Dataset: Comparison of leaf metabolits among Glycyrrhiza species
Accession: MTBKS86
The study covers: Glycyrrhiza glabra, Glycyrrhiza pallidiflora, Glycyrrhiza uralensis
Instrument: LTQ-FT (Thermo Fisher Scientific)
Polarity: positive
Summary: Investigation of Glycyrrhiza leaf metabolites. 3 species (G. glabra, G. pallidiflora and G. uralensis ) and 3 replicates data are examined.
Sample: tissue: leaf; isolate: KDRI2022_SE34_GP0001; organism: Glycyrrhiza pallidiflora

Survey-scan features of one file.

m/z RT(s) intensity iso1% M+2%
445.205 2123 8.9e4 - -
481.189 2123 5.9e4 15 -
535.109 2123 4.6e4 - -
423.223 2123 3.8e4 - -
359.744 2123 2.3e4 - -
476.235 2123 2.3e4 - -
537.195 2125 7.1e4 46 -
697.268 2125 3.9e4 - -
563.140 2125 2.9e4 - -
733.269 2125 2.4e4 - -
308.001 2126 7.0e4 - -
309.998 2126 5.7e4 - -
824.335 2126 5.0e4 - -
491.119 2126 4.6e4 - -
829.290 2126 4.0e4 - -
612.229 2126 3.3e4 - -
1118.723 2126 3.2e4 - -
537.291 2126 3.1e4 - -
707.216 2126 2.5e4 - -
359.752 2126 1.8e4 - -
487.214 2128 7.3e4 41 -
611.364 2128 4.8e4 - -
543.314 2128 4.2e4 - -
627.244 2128 3.5e4 - -
379.039 2128 3.1e4 - -
624.229 2128 2.9e4 - -
607.203 2128 2.2e4 - -
757.423 2129 6.5e4 - -
522.161 2129 5.9e4 - -
275.053 2129 5.3e4 - -
861.283 2129 4.8e4 - -
549.099 2129 3.5e4 - -
423.163 2129 3.4e4 - -
509.236 2129 3.3e4 - -
504.281 2129 3.3e4 - -
521.332 2129 3.0e4 - -
850.314 2129 2.8e4 - -
398.076 2129 2.7e4 - -
559.273 2129 2.7e4 - -
418.207 2129 2.4e4 - -
525.303 2129 2.3e4 - -
779.405 2129 2.2e4 - -
401.181 2129 2.2e4 - -
311.995 2129 2.1e4 - -
752.283 2129 1.9e4 - -
465.233 2131 1.0e5 - -
1031.245 2131 4.5e4 - -
441.173 2131 3.4e4 - -
482.244 2131 2.7e4 - -
795.131 2131 2.3e4 - -
795.104 2131 2.1e4 - -
795.146 2132 9.6e4 43 -
527.247 2132 9.0e4 - -
1047.209 2132 6.8e4 37 -
779.181 2132 6.1e4 - -
436.218 2132 6.0e4 - -
650.140 2132 5.0e4 - -
543.081 2132 4.7e4 - -
270.097 2132 4.0e4 - -
527.098 2132 3.7e4 - -
774.225 2132 3.4e4 - -
263.558 2132 1.8e4 - -
445.113 2134 3.6e4 - -
269.808 2134 2.4e4 - -
1119.727 2134 2.2e4 - -
819.237 2134 2.1e4 - -
692.313 2135 8.8e4 - -
549.124 2135 6.7e4 - -
609.185 2135 3.1e4 - -
1251.534 2135 2.7e4 - -
692.282 2135 2.1e4 - -
862.466 2137 7.9e4 - -
867.422 2137 7.7e4 - -
440.236 2137 6.9e4 24 -
535.145 2137 5.1e4 - -
445.191 2137 4.2e4 - -
697.236 2137 3.1e4 - -
445.199 2137 2.9e4 - -
423.223 2137 2.6e4 - -
671.422 2139 8.1e4 34 -
530.260 2139 5.1e4 - -
447.221 2139 4.6e4 - -
481.189 2139 3.5e4 - -
439.230 2139 3.0e4 - -
419.191 2139 2.1e4 - -
476.234 2139 2.1e4 - -
535.109 2139 2.1e4 - -
229.611 2139 2.0e4 - -
441.160 2139 1.9e4 - -
671.393 2139 1.8e4 - -
308.001 2140 6.4e4 - -
587.307 2140 2.4e4 - -
460.211 2140 2.0e4 - -
517.265 2142 2.6e4 - -
609.349 2144 1.0e5 33 -
380.032 2144 7.5e4 - -
631.331 2144 6.9e4 - -
376.029 2144 6.8e4 - -
697.336 2144 6.2e4 - -
421.149 2144 6.0e4 - -
